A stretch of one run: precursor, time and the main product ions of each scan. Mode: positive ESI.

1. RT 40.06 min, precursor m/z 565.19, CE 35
401.3588 , 214; 402.4735 , 119; 403.3589 , 175; 426.3278 , 100; 474.8470 , 128; 529.3967 , 129; 546.3492 , 348; 547.3234 , 999; 548.1503 , 231; 556.0620 , 118

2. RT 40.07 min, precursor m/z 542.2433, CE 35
452.4050 , 44; 489.1408 , 166; 507.1017 , 999; 524.1972 , 210; 525.2894 , 31; 530.6455 , 39

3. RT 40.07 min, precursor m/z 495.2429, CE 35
279.1772 , 170; 297.0347 , 286; 332.3020 , 118; 333.0811 , 151; 449.1096 , 144; 450.0342 , 188; 459.1491 , 232; 477.2731 , 999; 483.1651 , 174; 485.5473 , 175

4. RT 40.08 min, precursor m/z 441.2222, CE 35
279.1382 , 54; 357.3154 , 468; 387.4011 , 37; 405.1853 , 485; 423.1149 , 999

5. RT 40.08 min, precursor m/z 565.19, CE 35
277.2043 , 229; 362.0819 , 298; 403.1576 , 263; 425.1412 , 242; 483.7378 , 233; 503.1815 , 177; 528.5390 , 178; 529.4252 , 204; 546.3758 , 902; 547.3048 , 999

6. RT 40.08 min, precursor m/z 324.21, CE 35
268.2414 , 999; 306.3589 , 33

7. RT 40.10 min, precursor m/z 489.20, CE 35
183.0504 , 206; 201.0291 , 82; 291.1524 , 589; 309.1539 , 999; 327.1099 , 978; 345.1119 , 623; 435.1051 , 189; 453.1841 , 715; 470.2451 , 114; 471.1960 , 998

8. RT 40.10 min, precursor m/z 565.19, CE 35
355.2661 , 95; 403.2784 , 172; 481.3058 , 92; 482.9030 , 81; 510.1679 , 95; 529.1277 , 232; 546.3250 , 714; 547.3259 , 999; 551.3156 , 184; 556.1199 , 80

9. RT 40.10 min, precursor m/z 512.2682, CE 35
165.1641 , 216; 332.2527 , 142; 350.2546 , 412; 428.2542 , 244; 452.2969 , 126; 467.1245 , 158; 476.3720 , 307; 486.8558 , 151; 494.3492 , 999; 499.8105 , 229

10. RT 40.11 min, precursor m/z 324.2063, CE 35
212.1193 , 34; 268.1596 , 999

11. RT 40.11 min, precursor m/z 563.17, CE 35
360.3920 , 464; 366.2892 , 334; 401.3758 , 845; 479.4192 , 280; 526.3820 , 381; 527.0800 , 308; 544.5040 , 588; 545.5646 , 999; 546.4364 , 435; 553.8740 , 491

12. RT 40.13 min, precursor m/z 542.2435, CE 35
311.3128 , 47; 347.3231 , 38; 356.4008 , 41; 422.2661 , 46; 473.0772 , 117; 491.1280 , 999; 508.2885 , 123; 508.9809 , 846; 526.3970 , 244

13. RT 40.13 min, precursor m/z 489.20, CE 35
164.8851 , 104; 183.1066 , 132; 278.3209 , 76; 290.9468 , 356; 309.3250 , 607; 327.1469 , 504; 345.0657 , 657; 435.1660 , 144; 453.1415 , 676; 471.1053 , 999

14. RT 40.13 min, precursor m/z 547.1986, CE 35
385.3013 , 433; 427.3288 , 213; 439.2553 , 78; 457.3433 , 999; 458.3103 , 136; 487.3325 , 391; 488.2590 , 112; 511.3577 , 55; 529.2714 , 705; 530.3303 , 64

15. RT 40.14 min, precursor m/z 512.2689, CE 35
274.0964 , 118; 370.1922 , 131; 374.0975 , 150; 377.4646 , 117; 410.2253 , 333; 450.3149 , 265; 458.4805 , 359; 493.3253 , 250; 494.3033 , 999; 495.3481 , 167

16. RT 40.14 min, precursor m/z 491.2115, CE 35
295.1628 , 114; 313.1851 , 251; 331.0580 , 999; 417.3092 , 209; 420.3172 , 139; 444.9355 , 123; 466.1239 , 102; 474.4765 , 481; 475.3307 , 690; 483.9778 , 238

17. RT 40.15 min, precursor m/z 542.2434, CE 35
346.9809 , 74; 364.4412 , 55; 429.4264 , 60; 455.3574 , 41; 473.2925 , 92; 484.1829 , 41; 491.1934 , 999; 509.0402 , 863; 526.2430 , 144; 527.3903 , 44

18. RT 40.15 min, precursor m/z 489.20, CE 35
182.9520 , 220; 201.0106 , 90; 263.0981 , 118; 291.1429 , 487; 309.2046 , 741; 327.0123 , 817; 345.2073 , 698; 435.2619 , 299; 453.1820 , 815; 471.1242 , 999

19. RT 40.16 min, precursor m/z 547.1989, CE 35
367.1526 , 46; 385.2659 , 336; 427.2281 , 177; 439.1730 , 51; 457.2644 , 999; 458.2643 , 127; 487.2911 , 313; 488.3040 , 56; 511.3329 , 53; 529.3785 , 691

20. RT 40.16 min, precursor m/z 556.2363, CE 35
323.3252 , 101; 341.1533 , 270; 377.0968 , 114; 435.1878 , 137; 472.2723 , 281; 489.2393 , 301; 497.2784 , 134; 520.3017 , 206; 537.6484 , 192; 538.2664 , 999

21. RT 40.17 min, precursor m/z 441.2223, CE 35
357.2932 , 457; 405.1925 , 482; 423.2035 , 999

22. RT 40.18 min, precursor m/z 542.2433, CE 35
382.3295 , 47; 454.7720 , 93; 472.8344 , 44; 491.0698 , 880; 500.2938 , 43; 506.4041 , 55; 509.0295 , 999; 513.5151 , 44; 526.3552 , 362; 527.4979 , 47

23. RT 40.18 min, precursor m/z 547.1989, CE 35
367.2070 , 56; 385.1140 , 362; 427.3285 , 126; 439.2709 , 56; 457.1928 , 999; 457.9079 , 64; 458.5437 , 127; 487.3155 , 373; 529.2746 , 627; 530.3746 , 78

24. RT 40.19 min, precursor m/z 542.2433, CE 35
345.0578 , 200; 381.2316 , 161; 490.2137 , 706; 497.2966 , 289; 507.5115 , 480; 508.3015 , 679; 519.3322 , 282; 521.8906 , 135; 525.3451 , 999; 530.8340 , 234

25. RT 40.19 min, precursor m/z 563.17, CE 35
360.3873 , 238; 383.1409 , 214; 400.3602 , 146; 401.2655 , 497; 473.4619 , 197; 497.2424 , 460; 504.2004 , 177; 544.3286 , 930; 545.3487 , 999; 556.7796 , 154

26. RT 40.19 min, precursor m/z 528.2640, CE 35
167.2114 , 109; 276.3322 , 144; 358.3082 , 115; 366.1573 , 158; 438.7206 , 203; 492.0801 , 135; 493.0350 , 131; 509.4368 , 177; 510.2100 , 999; 510.9018 , 204

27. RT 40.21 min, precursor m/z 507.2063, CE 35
302.2460 , 47; 309.2433 , 279; 327.1145 , 164; 345.1127 , 144; 422.3759 , 87; 435.2060 , 78; 453.0881 , 146; 471.3329 , 187; 488.7214 , 576; 489.3287 , 999

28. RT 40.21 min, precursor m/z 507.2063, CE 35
310.2799 , 74; 328.1424 , 131; 344.9506 , 75; 346.0085 , 169; 430.4536 , 69; 434.7746 , 64; 454.2978 , 87; 472.3343 , 278; 489.4736 , 164; 490.3497 , 999

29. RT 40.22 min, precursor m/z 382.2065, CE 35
185.2210 , 114; 203.1864 , 140; 291.1418 , 198; 310.9005 , 128; 329.0570 , 779; 346.4146 , 509; 347.1511 , 999; 354.7665 , 213; 364.2100 , 404; 365.1799 , 146

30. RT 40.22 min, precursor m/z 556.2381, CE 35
315.1993 , 56; 341.0541 , 98; 355.3353 , 78; 395.4461 , 67; 472.3520 , 132; 489.3340 , 204; 502.6916 , 130; 512.1736 , 91; 520.2672 , 179; 538.2830 , 999

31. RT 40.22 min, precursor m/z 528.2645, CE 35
325.7879 , 166; 328.9976 , 197; 369.1454 , 119; 425.0446 , 135; 444.3312 , 115; 480.7184 , 112; 493.1332 , 408; 498.4509 , 179; 510.2675 , 999; 519.8354 , 112

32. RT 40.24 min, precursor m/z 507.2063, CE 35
290.9893 , 70; 303.2832 , 115; 309.1423 , 268; 327.0434 , 147; 345.0211 , 189; 422.2045 , 102; 453.0689 , 103; 471.1667 , 106; 488.3526 , 311; 489.2342 , 999

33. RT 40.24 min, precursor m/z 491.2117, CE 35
184.9981 , 129; 202.9648 , 125; 293.0623 , 387; 311.2351 , 828; 329.1094 , 620; 347.0617 , 572; 437.2430 , 179; 455.1481 , 412; 473.0861 , 999; 474.3209 , 97

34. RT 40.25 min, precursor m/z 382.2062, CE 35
291.2612 , 179; 292.1973 , 374; 310.7956 , 111; 329.1868 , 208; 336.2999 , 187; 346.4292 , 414; 347.1221 , 824; 364.0867 , 999; 365.2713 , 184; 372.7296 , 360

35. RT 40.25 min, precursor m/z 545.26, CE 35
288.3358 , 121; 383.2180 , 117; 455.6978 , 128; 474.1353 , 187; 485.2359 , 185; 492.0439 , 999; 509.8726 , 840; 527.2921 , 730; 528.1649 , 122; 535.8365 , 329

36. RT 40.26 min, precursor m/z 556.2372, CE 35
273.1059 , 100; 323.3929 , 131; 431.4193 , 159; 466.2408 , 288; 472.4007 , 252; 489.1563 , 128; 502.4069 , 186; 512.5613 , 93; 525.0485 , 110; 538.3541 , 999

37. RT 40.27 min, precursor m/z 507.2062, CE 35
309.1841 , 189; 327.1326 , 152; 344.9622 , 175; 422.3810 , 196; 429.2234 , 121; 435.1405 , 104; 453.2225 , 110; 471.2982 , 139; 488.4638 , 363; 489.2736 , 999

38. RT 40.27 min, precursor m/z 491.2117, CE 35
185.1503 , 77; 202.9058 , 102; 293.0867 , 224; 311.1685 , 876; 329.1260 , 524; 347.0052 , 413; 437.2028 , 163; 455.1001 , 287; 463.3623 , 62; 473.1458 , 999

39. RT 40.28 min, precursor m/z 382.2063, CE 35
184.8743 , 80; 203.0942 , 169; 292.3322 , 212; 310.8991 , 170; 328.9354 , 999; 338.4053 , 55; 346.8184 , 799; 364.0881 , 806; 364.9436 , 330; 373.2186 , 60

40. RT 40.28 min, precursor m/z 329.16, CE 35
183.0615 , 294; 184.8411 , 199; 186.9254 , 121; 200.9044 , 250; 250.9943 , 61; 252.8795 , 162; 269.2477 , 60; 293.1087 , 171; 311.2220 , 999; 312.2735 , 111

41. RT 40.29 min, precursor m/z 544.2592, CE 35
365.4339 , 156; 464.0557 , 228; 474.0894 , 157; 492.2973 , 719; 505.1207 , 293; 509.3943 , 388; 510.1306 , 999; 527.4399 , 675; 528.2619 , 229; 536.4720 , 426

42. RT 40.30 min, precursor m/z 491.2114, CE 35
185.0647 , 65; 203.0130 , 120; 293.0638 , 148; 310.7076 , 61; 311.3174 , 483; 329.1148 , 551; 347.1964 , 297; 437.2501 , 99; 455.2994 , 323; 473.1321 , 999

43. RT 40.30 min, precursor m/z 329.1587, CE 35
148.9602 , 57; 183.0576 , 338; 185.0317 , 279; 187.0663 , 72; 201.0729 , 214; 252.9818 , 140; 275.1367 , 90; 293.1956 , 221; 311.1685 , 999; 312.2171 , 108

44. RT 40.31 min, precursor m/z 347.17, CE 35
183.0609 , 51; 264.9689 , 88; 268.9236 , 79; 274.0635 , 34; 275.0647 , 83; 311.1295 , 207; 319.0784 , 56; 325.1947 , 136; 329.2918 , 999; 330.0946 , 55

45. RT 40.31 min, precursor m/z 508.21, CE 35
310.2919 , 170; 328.2981 , 153; 346.0589 , 152; 454.2752 , 90; 471.3889 , 89; 472.3156 , 111; 473.4101 , 94; 489.4556 , 301; 490.3034 , 999; 491.4603 , 85

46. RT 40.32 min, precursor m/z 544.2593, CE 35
445.2588 , 101; 456.3524 , 163; 463.7535 , 114; 492.0716 , 999; 509.3638 , 198; 510.0524 , 321; 526.5955 , 146; 527.3271 , 319; 528.1739 , 118; 536.2789 , 203

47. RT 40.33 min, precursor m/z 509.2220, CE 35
301.3192 , 49; 311.0407 , 66; 329.3077 , 167; 346.9760 , 219; 455.4005 , 69; 471.7963 , 56; 473.1912 , 157; 490.5215 , 170; 491.1983 , 999; 499.8364 , 57

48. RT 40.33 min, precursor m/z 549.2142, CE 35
369.1838 , 69; 387.2078 , 785; 388.2256 , 61; 429.3289 , 121; 459.3036 , 575; 487.2303 , 54; 489.2650 , 409; 490.3217 , 87; 531.2805 , 999; 532.4183 , 143

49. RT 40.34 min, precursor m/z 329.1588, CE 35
167.0973 , 139; 183.0446 , 313; 184.9751 , 339; 200.9386 , 234; 219.1177 , 85; 251.0542 , 159; 252.9950 , 124; 293.2633 , 157; 311.1140 , 999; 312.0422 , 173

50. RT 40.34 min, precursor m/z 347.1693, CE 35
127.8945 , 167; 182.9723 , 186; 184.8020 , 219; 215.0833 , 593; 216.0617 , 170; 269.2952 , 92; 294.1229 , 147; 300.9594 , 333; 311.0895 , 617; 329.0790 , 999

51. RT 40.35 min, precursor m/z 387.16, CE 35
297.1174 , 49; 325.2072 , 509; 326.2560 , 40; 327.2552 , 342; 339.1428 , 155; 351.2620 , 65; 357.3456 , 88; 369.1353 , 999; 370.1087 , 42

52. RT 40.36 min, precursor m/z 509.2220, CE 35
250.0550 , 39; 289.0156 , 35; 301.3531 , 69; 311.1837 , 127; 347.1443 , 61; 373.7065 , 88; 449.3132 , 48; 473.1982 , 150; 491.2259 , 999

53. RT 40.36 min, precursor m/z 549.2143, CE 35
369.1445 , 46; 386.7182 , 84; 387.3346 , 685; 388.3141 , 106; 429.4460 , 90; 459.3347 , 451; 489.3067 , 570; 490.3799 , 103; 513.6176 , 57; 531.4250 , 999

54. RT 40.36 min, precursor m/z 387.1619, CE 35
225.1391 , 42; 297.0757 , 70; 307.1764 , 42; 325.1445 , 437; 327.2012 , 301; 339.2058 , 162; 351.1736 , 63; 357.3195 , 34; 369.1862 , 999; 370.2623 , 34

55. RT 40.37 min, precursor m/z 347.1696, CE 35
183.0054 , 69; 184.8913 , 71; 201.0189 , 57; 215.0585 , 335; 216.0352 , 220; 239.1706 , 75; 301.1465 , 46; 311.1281 , 176; 329.2938 , 999; 338.2447 , 83

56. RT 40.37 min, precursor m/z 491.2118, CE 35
169.1411 , 87; 277.3241 , 74; 313.1015 , 181; 330.1836 , 170; 331.3160 , 506; 457.2111 , 219; 474.3112 , 102; 475.3505 , 999; 483.7013 , 67; 484.3655 , 111

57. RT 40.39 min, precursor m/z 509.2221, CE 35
301.1556 , 95; 311.0866 , 86; 328.9873 , 37; 347.0399 , 178; 445.6828 , 33; 455.1117 , 96; 463.3923 , 37; 466.5074 , 36; 473.2363 , 261; 491.2310 , 999

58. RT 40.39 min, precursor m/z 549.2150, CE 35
369.2661 , 44; 387.2416 , 812; 388.3264 , 46; 429.1943 , 139; 459.2154 , 468; 460.3499 , 62; 489.2892 , 558; 490.2247 , 58; 531.2861 , 999; 532.3675 , 52

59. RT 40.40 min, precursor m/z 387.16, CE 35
225.1436 , 85; 297.0729 , 56; 325.2985 , 469; 327.1262 , 496; 328.2260 , 38; 339.2490 , 211; 351.2164 , 174; 357.2696 , 99; 367.0836 , 51; 369.2867 , 999

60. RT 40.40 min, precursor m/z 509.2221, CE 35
302.1777 , 82; 330.3386 , 151; 348.1513 , 178; 420.0748 , 100; 438.2963 , 66; 456.2666 , 51; 474.2786 , 195; 477.8988 , 63; 480.7756 , 64; 492.1960 , 999

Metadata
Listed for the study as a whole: food metagenome, blank sample
Mass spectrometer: LTQ-FT (Thermo Fisher Scientific)
Sample: organism: food metagenome; food: Honey
Data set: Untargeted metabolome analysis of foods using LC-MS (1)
